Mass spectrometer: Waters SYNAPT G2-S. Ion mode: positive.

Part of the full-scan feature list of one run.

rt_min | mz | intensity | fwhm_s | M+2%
13.56 | 593.365 | 4.7e2 | 29 | -
13.56 | 610.204 | 3.1e2 | 46 | -
13.56 | 152.088 | 2.4e2 | 25 | -
13.59 | 419.322 | 4.5e2 | 61 | -
13.59 | 592.146 | 3.9e2 | 34 | -
13.59 | 506.199 | 3.6e2 | 28 | -
13.59 | 281.050 | 2.9e2 | 13 | -
13.59 | 117.063 | 2.8e2 | 51 | -
13.59 | 684.593 | 2.8e2 | 17 | -
13.59 | 397.302 | 2.7e2 | 17 | -
13.59 | 670.583 | 2.7e2 | 23 | -
13.59 | 166.113 | 2.5e2 | 23 | -
13.62 | 110.076 | 4.3e2 | 29 | -
13.62 | 523.485 | 4.2e2 | 89 | -
13.62 | 271.107 | 4.1e2 | 25 | -
13.62 | 205.141 | 3.8e2 | 72 | -
13.62 | 84.073 | 3.0e2 | 45 | -
13.66 | 249.180 | 3.6e2 | 63 | -
13.66 | 197.125 | 3.5e2 | 27 | -
13.66 | 93.037 | 3.4e2 | 19 | -
13.66 | 485.312 | 3.0e2 | 17 | -
13.66 | 94.058 | 2.8e2 | 31 | -
13.71 | 159.061 | 4.7e2 | 85 | -
13.71 | 191.088 | 4.1e2 | 59 | -
13.71 | 538.178 | 3.5e2 | 13 | -
13.71 | 685.608 | 1.7e2 | 13 | -
13.75 | 326.215 | 4.4e2 | 25 | -
13.75 | 789.632 | 4.3e2 | 54 | -
13.75 | 818.392 | 3.8e2 | 81 | -
13.75 | 731.549 | 3.3e2 | 31 | -
13.75 | 535.267 | 2.9e2 | 25 | -
13.75 | 229.140 | 2.8e2 | 10 | -
13.75 | 84.049 | 2.7e2 | 19 | -
13.75 | 761.560 | 1.8e2 | 9 | -
13.78 | 327.204 | 4.7e2 | 29 | -
13.78 | 96.049 | 3.7e2 | 51 | -
13.78 | 746.560 | 3.3e2 | 11 | -
13.78 | 123.073 | 3.3e2 | 34 | -
13.78 | 377.331 | 2.8e2 | 13 | -
13.78 | 399.331 | 2.6e2 | 19 | -
13.78 | 1021.271 | 2.1e2 | 8 | -
13.81 | 203.124 | 4.3e2 | 56 | -
13.81 | 195.156 | 4.3e2 | 70 | -
13.81 | 137.088 | 3.9e2 | 19 | -
13.81 | 127.081 | 3.6e2 | 40 | -
13.81 | 126.060 | 3.6e2 | 57 | -
13.81 | 455.346 | 3.6e2 | 56 | -
13.81 | 72.074 | 3.5e2 | 51 | -
13.81 | 275.163 | 3.3e2 | 21 | -
13.81 | 204.084 | 3.0e2 | 15 | -
13.81 | 283.078 | 2.7e2 | 38 | -
13.81 | 210.132 | 2.5e2 | 21 | -
13.85 | 112.088 | 4.4e2 | 15 | -
13.85 | 160.082 | 4.2e2 | 90 | -
13.85 | 250.176 | 4.0e2 | 79 | -
13.85 | 194.099 | 3.7e2 | 35 | -
13.85 | 256.128 | 3.6e2 | 15 | -
13.85 | 661.489 | 3.4e2 | 19 | -
13.85 | 539.929 | 3.3e2 | 15 | -
13.85 | 429.096 | 3.1e2 | 27 | -
13.85 | 947.760 | 3.0e2 | 15 | -
13.85 | 467.288 | 2.5e2 | 15 | -
13.85 | 469.366 | 2.1e2 | 17 | -
13.88 | 427.312 | 4.2e2 | 29 | -
13.88 | 137.958 | 3.3e2 | 35 | -
13.88 | 453.371 | 3.1e2 | 23 | -
13.94 | 796.643 | 4.7e2 | 15 | -
13.94 | 245.149 | 4.6e2 | 63 | -
13.94 | 675.541 | 4.4e2 | 65 | -
13.94 | 147.073 | 3.4e2 | 31 | -
13.94 | 191.108 | 3.3e2 | 48 | -
13.94 | 479.284 | 3.2e2 | 17 | -
13.97 | 313.275 | 4.5e2 | 40 | -
13.97 | 113.085 | 3.3e2 | 15 | -
13.97 | 745.572 | 3.1e2 | 43 | -
13.97 | 707.535 | 3.0e2 | 19 | -
13.97 | 411.319 | 2.2e2 | 17 | -
13.97 | 469.343 | 2.0e2 | 11 | -
14.00 | 220.115 | 4.3e2 | 17 | -
14.00 | 281.100 | 3.9e2 | 43 | -
14.00 | 119.054 | 3.9e2 | 44 | -
14.00 | 757.573 | 3.2e2 | 25 | -
14.00 | 183.119 | 2.8e2 | 25 | -
14.00 | 207.135 | 2.0e2 | 23 | -
14.03 | 575.121 | 4.7e2 | 58 | -
14.03 | 977.837 | 2.8e2 | 25 | -
14.03 | 239.101 | 2.5e2 | 21 | -
14.03 | 763.573 | 2.5e2 | 23 | -
14.07 | 215.102 | 4.4e2 | 42 | -
14.07 | 164.096 | 4.3e2 | 34 | -
14.07 | 201.109 | 4.0e2 | 31 | -
14.07 | 206.099 | 3.7e2 | 19 | -
14.07 | 817.576 | 3.5e2 | 17 | -
14.07 | 723.079 | 3.4e2 | 13 | -
14.07 | 484.266 | 3.4e2 | 47 | -
14.07 | 244.128 | 3.4e2 | 34 | -
14.07 | 671.589 | 2.8e2 | 27 | -
14.07 | 152.087 | 2.7e2 | 15 | -
14.07 | 105.027 | 2.1e2 | 21 | -
14.07 | 138.966 | 1.8e2 | 17 | -
